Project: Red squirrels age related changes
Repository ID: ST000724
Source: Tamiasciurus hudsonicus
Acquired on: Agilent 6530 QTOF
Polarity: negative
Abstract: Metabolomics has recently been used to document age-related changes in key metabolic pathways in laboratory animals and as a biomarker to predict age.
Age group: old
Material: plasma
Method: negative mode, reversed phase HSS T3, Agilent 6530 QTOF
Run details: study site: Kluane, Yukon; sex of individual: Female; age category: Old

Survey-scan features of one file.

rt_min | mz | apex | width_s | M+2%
2.24 | 275.065 | 4.0e3 | 9 | -
2.28 | 117.055 | 7.3e3 | 9 | -
2.33 | 172.999 | 3.2e3 | 13 | -
2.34 | 183.027 | 6.4e3 | 13 | -
2.34 | 141.016 | 1.7e3 | 6 | -
2.36 | 283.069 | 3.1e3 | 5 | -
2.37 | 146.982 | 1.7e3 | 8 | -
2.42 | 164.942 | 1.8e3 | 20 | -
2.43 | 178.977 | 1.9e3 | 15 | -
2.44 | 174.956 | 4.2e3 | 34 | -
2.49 | 216.982 | 1.0e4 | 6 | -
2.49 | 232.976 | 9.3e3 | 15 | -
2.49 | 129.019 | 2.4e3 | 8 | -
2.49 | 175.059 | 2.1e3 | 8 | -
2.49 | 379.109 | 1.8e3 | 18 | -
2.49 | 293.054 | 1.0e4 | 4 | -
2.49 | 215.033 | 5.6e3 | 4 | 65
2.49 | 161.046 | 3.7e3 | 22 | -
2.49 | 289.944 | 3.6e3 | 4 | -
2.49 | 295.050 | 3.6e3 | 4 | -
2.49 | 291.941 | 2.3e3 | 3 | -
2.49 | 276.084 | 2.2e3 | 9 | -
2.49 | 344.134 | 2.0e3 | 8 | -
2.49 | 275.055 | 2.0e3 | 5 | -
2.50 | 203.002 | 4.3e3 | 4 | -
2.50 | 564.192 | 4.1e3 | 3 | -
2.50 | 683.267 | 3.7e3 | 3 | 16
2.50 | 439.101 | 3.3e3 | 4 | 40
2.50 | 300.047 | 2.2e3 | 10 | -
2.50 | 188.092 | 1.9e3 | 5 | -
2.50 | 120.996 | 1.9e3 | 5 | -
2.50 | 445.120 | 1.7e3 | 8 | -
2.51 | 257.077 | 2.0e3 | 9 | -
2.51 | 422.154 | 1.7e3 | 5 | -
2.52 | 284.016 | 2.2e3 | 9 | -
2.54 | 413.103 | 2.5e3 | 7 | -
2.55 | 245.112 | 2.5e3 | 5 | -
2.56 | 376.048 | 2.9e3 | 6 | -
2.56 | 329.148 | 2.0e3 | 6 | -
2.57 | 222.030 | 8.6e3 | 8 | -
2.57 | 109.029 | 4.4e3 | 8 | -
2.57 | 260.059 | 4.0e3 | 8 | -
2.57 | 147.047 | 3.4e3 | 6 | -
2.57 | 419.119 | 3.2e3 | 7 | -
2.57 | 200.048 | 2.4e3 | 7 | -
2.58 | 235.072 | 3.4e3 | 10 | 83
2.59 | 224.028 | 2.8e3 | 9 | -
2.60 | 400.961 | 2.5e3 | 6 | -
2.60 | 246.946 | 1.9e3 | 10 | -
2.61 | 256.972 | 2.2e3 | 12 | -
2.61 | 145.066 | 1.9e3 | 9 | -
2.64 | 232.979 | 1.8e3 | 7 | -
2.64 | 120.996 | 2.2e3 | 5 | -
2.68 | 195.034 | 2.6e3 | 9 | -
2.73 | 157.012 | 2.0e3 | 57 | -
2.74 | 297.117 | 2.0e3 | 9 | -
2.76 | 255.822 | 2.8e3 | 57 | -
2.76 | 430.156 | 1.9e3 | 11 | 50
2.79 | 313.057 | 3.6e3 | 6 | -
2.83 | 287.088 | 8.4e3 | 10 | -
2.83 | 277.060 | 7.2e3 | 6 | 37
2.83 | 241.082 | 3.1e3 | 7 | -
2.84 | 174.956 | 4.8e3 | 34 | -
2.84 | 236.096 | 3.2e3 | 9 | -
2.84 | 215.020 | 2.6e3 | 2 | -
2.86 | 329.053 | 1.7e3 | 3 | -
2.87 | 160.842 | 9.1e3 | 55 | -
2.88 | 257.819 | 3.0e3 | 23 | -
2.89 | 223.029 | 4.1e3 | 4 | -
2.89 | 309.108 | 2.7e3 | 6 | -
2.89 | 280.987 | 1.9e3 | 6 | -
2.89 | 291.017 | 3.4e3 | 4 | -
2.89 | 259.006 | 2.1e3 | 6 | -
2.89 | 87.046 | 1.8e3 | 5 | -
2.90 | 162.839 | 8.7e3 | 55 | -
2.90 | 164.836 | 3.0e3 | 54 | -
2.90 | 301.058 | 1.8e3 | 5 | -
2.91 | 73.030 | 2.5e3 | 9 | -
2.96 | 233.013 | 4.5e3 | 15 | -
2.97 | 145.052 | 2.8e3 | 15 | -
2.99 | 195.034 | 2.9e3 | 9 | -
3.01 | 279.107 | 1.8e3 | 4 | -
3.02 | 229.069 | 1.7e3 | 9 | -
3.04 | 156.066 | 2.6e3 | 6 | -
3.04 | 461.094 | 1.7e3 | 13 | -
3.07 | 59.015 | 3.4e3 | 7 | -
3.08 | 185.043 | 6.7e3 | 9 | -
3.08 | 246.995 | 5.4e3 | 9 | -
3.08 | 161.046 | 2.3e3 | 169 | -
3.08 | 241.920 | 2.2e3 | 9 | -
3.09 | 87.046 | 2.7e3 | 6 | -
3.09 | 194.045 | 2.1e3 | 5 | -
3.10 | 343.071 | 1.7e3 | 5 | -
3.16 | 216.981 | 4.1e3 | 7 | -
3.18 | 217.015 | 4.0e3 | 6 | -
3.19 | 231.992 | 3.9e3 | 12 | -
3.19 | 205.839 | 1.9e3 | 30 | -
3.20 | 149.025 | 2.4e3 | 11 | -
3.22 | 200.987 | 1.9e3 | 13 | -
3.23 | 140.986 | 2.7e3 | 60 | -
3.26 | 459.173 | 8.0e3 | 5 | -
3.26 | 174.957 | 4.4e3 | 27 | -
3.27 | 449.143 | 2.6e3 | 7 | -
3.28 | 246.992 | 4.2e3 | 14 | -
3.31 | 313.091 | 6.2e3 | 5 | -
3.38 | 254.080 | 7.1e3 | 8 | 37
3.38 | 286.090 | 5.5e3 | 8 | -
3.38 | 276.063 | 3.2e3 | 9 | -
3.38 | 437.214 | 3.0e3 | 4 | -
3.38 | 343.976 | 2.2e3 | 8 | -
3.41 | 230.998 | 1.9e3 | 4 | -
3.42 | 313.058 | 3.2e3 | 4 | -
3.44 | 176.038 | 5.1e3 | 5 | -
3.44 | 212.003 | 3.1e3 | 7 | -
3.49 | 207.050 | 1.7e3 | 66 | -
3.49 | 194.046 | 4.3e3 | 6 | -
3.49 | 207.836 | 2.0e3 | 29 | -
3.53 | 178.977 | 1.9e3 | 60 | -
3.55 | 185.043 | 4.6e3 | 7 | -
3.56 | 175.013 | 2.8e3 | 7 | -
3.59 | 213.038 | 5.4e3 | 9 | -
3.59 | 343.069 | 4.2e3 | 5 | -
3.59 | 285.095 | 4.1e3 | 4 | -
3.59 | 461.095 | 2.4e3 | 5 | -
3.60 | 167.032 | 7.0e3 | 9 | -
3.60 | 203.010 | 4.6e3 | 10 | -
3.61 | 313.090 | 5.4e3 | 8 | -
3.61 | 304.054 | 1.7e3 | 8 | -
3.62 | 253.119 | 9.7e3 | 4 | -
3.62 | 217.021 | 3.0e3 | 6 | -
3.62 | 343.123 | 2.3e3 | 3 | -
3.62 | 289.094 | 2.3e3 | 4 | -
3.62 | 237.045 | 2.2e3 | 6 | -
3.62 | 205.008 | 1.8e3 | 8 | -
3.62 | 215.037 | 1.8e3 | 6 | -
3.63 | 304.050 | 2.3e3 | 5 | -
3.64 | 274.040 | 9.8e3 | 8 | -
3.64 | 345.119 | 4.8e3 | 8 | -
3.66 | 263.037 | 8.8e3 | 8 | -
3.66 | 373.117 | 5.4e3 | 7 | -
3.66 | 189.076 | 5.1e3 | 6 | -
3.66 | 83.051 | 5.0e3 | 8 | -
3.66 | 503.203 | 3.5e3 | 4 | 44
3.66 | 387.089 | 2.9e3 | 6 | -
3.66 | 101.060 | 2.8e3 | 7 | -
3.66 | 487.113 | 1.9e3 | 8 | 105
3.67 | 393.105 | 3.6e3 | 8 | 47
3.67 | 870.259 | 2.1e3 | 5 | 80
3.67 | 249.088 | 1.8e3 | 8 | -
3.67 | 61.989 | 1.7e3 | 9 | -
3.67 | 265.043 | 1.6e3 | 5 | -
3.68 | 433.145 | 4.3e3 | 6 | -
3.68 | 181.027 | 3.4e3 | 8 | -
3.68 | 243.052 | 3.4e3 | 6 | -
3.68 | 221.093 | 2.7e3 | 5 | -
3.68 | 242.058 | 2.6e3 | 5 | -
3.68 | 657.220 | 2.4e3 | 6 | 54
3.68 | 127.040 | 2.3e3 | 8 | -
3.68 | 328.070 | 1.7e3 | 5 | -
3.68 | 577.188 | 1.7e3 | 4 | 81
3.69 | 841.305 | 2.8e3 | 5 | 72
3.69 | 372.125 | 2.8e3 | 7 | -
3.69 | 208.064 | 2.5e3 | 7 | -
3.69 | 230.014 | 1.7e3 | 9 | -
3.69 | 262.042 | 2.1e3 | 6 | -
3.69 | 655.227 | 1.7e3 | 6 | -
3.70 | 144.066 | 2.4e3 | 6 | -
3.70 | 301.065 | 1.9e3 | 4 | -
3.71 | 299.072 | 3.7e3 | 9 | -
3.71 | 253.063 | 3.2e3 | 6 | -
3.71 | 187.061 | 2.9e3 | 11 | -
3.71 | 247.030 | 2.4e3 | 5 | -
3.71 | 333.042 | 1.8e3 | 5 | -
3.72 | 215.036 | 1.7e3 | 3 | -
3.73 | 339.059 | 1.9e3 | 5 | -
3.74 | 382.101 | 4.2e3 | 5 | -
3.75 | 175.059 | 1.8e3 | 8 | -
3.77 | 215.034 | 1.8e3 | 5 | -
3.79 | 197.047 | 3.5e3 | 6 | -
3.83 | 261.008 | 4.0e3 | 9 | -
3.84 | 175.096 | 2.0e3 | 6 | -
3.91 | 217.028 | 1.9e3 | 8 | -
3.92 | 249.038 | 5.0e3 | 10 | -
3.92 | 239.010 | 2.9e3 | 11 | -
3.92 | 385.092 | 1.7e3 | 7 | -
3.94 | 400.162 | 4.1e3 | 3 | -
3.95 | 281.100 | 1.8e3 | 5 | -
3.95 | 208.060 | 1.7e3 | 8 | -
3.95 | 473.192 | 1.7e3 | 3 | -
3.95 | 264.109 | 3.3e3 | 4 | -
3.95 | 422.113 | 2.8e3 | 4 | -
3.95 | 379.065 | 1.7e3 | 5 | -
3.96 | 203.002 | 8.1e3 | 7 | -
3.98 | 131.071 | 3.3e3 | 6 | -
4.03 | 156.066 | 1.0e4 | 7 | -
4.05 | 230.996 | 2.6e3 | 10 | -
4.07 | 162.839 | 9.0e3 | 27 | -
4.09 | 343.022 | 3.9e3 | 12 | 43
4.09 | 259.815 | 1.6e3 | 4 | -
4.10 | 593.113 | 6.0e3 | 4 | 13
